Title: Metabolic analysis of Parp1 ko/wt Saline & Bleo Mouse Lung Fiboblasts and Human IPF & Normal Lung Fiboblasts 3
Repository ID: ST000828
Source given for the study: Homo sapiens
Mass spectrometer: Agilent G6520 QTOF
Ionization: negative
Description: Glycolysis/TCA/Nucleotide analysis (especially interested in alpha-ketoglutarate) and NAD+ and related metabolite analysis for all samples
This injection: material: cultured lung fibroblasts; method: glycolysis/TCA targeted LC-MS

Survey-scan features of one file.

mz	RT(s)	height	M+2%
250.976	1301	5.9e2	-
483.963	1302	1.0e3	-
214.914	1302	7.0e2	-
116.967	1303	9.4e2	-
257.924	1303	9.3e2	-
504.943	1304	8.6e2	-
229.009	1304	8.2e2	-
197.038	1305	1.1e3	-
270.933	1305	1.1e3	-
209.934	1305	9.2e2	-
168.913	1305	8.9e2	-
292.890	1305	8.5e2	-
284.264	1305	8.1e2	-
558.868	1306	7.4e2	-
248.043	1307	6.0e2	-
655.831	1310	7.3e2	-
364.883	1310	7.2e2	-
234.921	1311	1.1e3	-
158.925	1311	7.6e2	-
156.943	1312	9.3e2	-
305.023	1312	7.1e2	-
617.868	1312	6.8e2	-
306.075	1313	1.5e3	-
234.923	1313	1.1e3	-
134.895	1313	7.2e2	-
276.929	1314	6.1e2	-
516.019	1315	1.3e3	-
857.973	1315	1.1e3	-
427.018	1316	1.3e3	-
270.931	1316	1.1e3	-
306.854	1316	7.9e2	-
909.054	1317	6.2e2	-
639.854	1317	6.0e2	-
176.045	1318	9.3e2	-
310.900	1318	6.4e2	-
292.893	1319	9.4e2	-
270.874	1319	7.2e2	-
325.017	1319	5.8e2	-
287.909	1320	7.5e2	-
208.070	1320	6.5e2	-
248.880	1320	6.4e2	-
248.971	1321	1.3e3	-
194.908	1322	1.0e3	-
171.137	1323	7.0e2	-
259.020	1323	5.9e2	-
1005.969	1324	8.8e2	-
388.946	1325	6.2e2	-
235.176	1325	6.1e2	-
325.014	1326	9.3e2	-
130.086	1326	7.4e2	-
259.918	1326	7.3e2	-
1042.040	1327	1.6e3	-
116.970	1327	9.8e2	-
193.052	1327	8.3e2	-
332.913	1327	8.1e2	-
388.942	1327	7.5e2	-
155.946	1328	9.8e2	-
248.040	1328	6.6e2	-
241.216	1329	7.9e2	-
274.052	1329	6.4e2	-
284.268	1329	6.1e2	-
331.913	1329	6.1e2	-
192.902	1331	9.8e2	-
212.924	1331	6.3e2	-
257.924	1332	1.0e3	-
285.099	1332	9.9e2	-
197.040	1332	9.0e2	-
256.236	1333	1.2e3	-
223.019	1333	6.9e2	-
248.887	1334	9.4e2	-
270.879	1334	7.9e2	-
310.898	1334	7.9e2	-
308.844	1334	5.9e2	-
248.970	1335	1.2e3	-
281.247	1335	9.1e2	-
1177.235	1335	6.4e2	-
116.965	1335	5.8e2	-
605.997	1336	1.6e3	-
156.945	1336	1.1e3	-
176.983	1336	1.1e3	-
171.139	1336	9.9e2	-
1007.990	1336	5.9e2	-
306.857	1337	7.8e2	-
1005.980	1338	7.5e2	-
134.893	1338	7.1e2	-
325.022	1338	6.1e2	-
260.920	1338	6.0e2	-
270.883	1340	6.6e2	-
121.031	1340	6.5e2	-
274.052	1340	5.8e2	-
314.907	1342	7.5e2	-
229.012	1342	7.1e2	-
223.022	1342	6.5e2	-
194.940	1342	6.3e2	-
1032.025	1342	6.1e2	-
246.889	1343	1.5e3	-
214.912	1343	6.7e2	-
270.932	1345	9.6e2	-
192.904	1346	8.1e2	-
208.069	1346	6.1e2	-
249.034	1347	1.3e3	-
94.979	1347	5.9e2	-
312.907	1348	1.6e3	-
155.948	1348	1.1e3	-
234.922	1348	1.1e3	-
248.972	1348	1.1e3	-
186.973	1348	6.1e2	-
171.102	1348	6.0e2	-
1010.020	1349	7.3e2	-
978.980	1349	6.8e2	-
128.035	1350	1.2e3	-
313.908	1350	5.9e2	-
314.903	1352	7.2e2	-
311.908	1353	6.2e2	-
581.955	1354	8.0e2	-
212.916	1354	6.7e2	-
143.106	1355	6.5e2	-
332.915	1356	1.0e3	-
305.025	1357	6.5e2	-
209.934	1358	1.0e3	-
171.137	1358	7.0e2	-
259.923	1358	6.8e2	-
211.928	1358	6.3e2	-
261.055	1359	1.0e3	-
270.879	1361	7.8e2	-
284.267	1361	7.6e2	-
130.087	1361	6.2e2	-
248.968	1362	1.1e3	-
193.054	1362	8.6e2	-
152.938	1362	7.8e2	-
442.014	1363	1.4e3	-
559.936	1363	1.4e3	-
543.957	1363	8.2e2	-
981.687	1363	7.0e2	-
276.929	1363	6.6e2	-
248.042	1363	6.0e2	-
176.982	1364	9.2e2	-
230.914	1364	6.8e2	-
1034.990	1365	6.7e2	-
229.011	1366	5.9e2	-
171.134	1366	5.8e2	-
116.968	1367	1.1e3	-
306.854	1367	8.2e2	-
325.015	1367	6.9e2	-
940.000	1367	6.0e2	-
314.906	1368	7.8e2	-
121.030	1369	7.8e2	-
978.973	1369	7.0e2	-
168.914	1369	6.5e2	-
248.886	1370	9.1e2	-
1008.002	1370	7.3e2	-
257.923	1371	9.8e2	-
191.017	1372	1.1e3	-
310.900	1373	7.1e2	-
581.953	1373	7.0e2	-
212.921	1373	6.1e2	-
197.041	1373	5.8e2	-
194.903	1374	7.5e2	-
259.919	1376	7.9e2	-
274.048	1376	5.9e2	-
299.005	1377	7.5e2	-
284.265	1378	7.3e2	-
305.021	1379	6.3e2	-
967.999	1380	1.5e3	-
1063.020	1380	1.1e3	-
331.915	1380	7.0e2	-
285.099	1381	8.2e2	-
194.903	1381	7.2e2	-
208.070	1381	6.4e2	-
233.923	1382	1.5e3	-
487.286	1382	6.1e2	-
521.983	1383	7.4e2	-
191.019	1387	1.2e3	-
1080.008	1387	7.6e2	-
314.905	1388	8.0e2	-
259.922	1388	6.8e2	-
192.902	1390	8.6e2	-
256.235	1391	1.2e3	-
156.989	1391	7.7e2	-
152.936	1391	5.9e2	-
171.099	1391	5.9e2	-
128.033	1392	1.4e3	-
155.945	1392	1.2e3	-
1010.021	1392	8.8e2	-
1007.995	1392	6.5e2	-
248.886	1392	6.3e2	-
168.911	1393	6.7e2	-
249.034	1394	1.5e3	-
176.045	1394	1.1e3	-
338.989	1395	8.1e2	-
364.889	1395	6.3e2	-
209.934	1396	9.3e2	-
193.052	1396	8.2e2	-
276.931	1396	6.6e2	-
176.984	1397	7.0e2	-
155.948	1399	1.1e3	-
909.053	1401	6.1e2	-
959.985	1402	1.7e3	-
1080.005	1402	6.9e2	-
257.818	1402	6.3e2	-
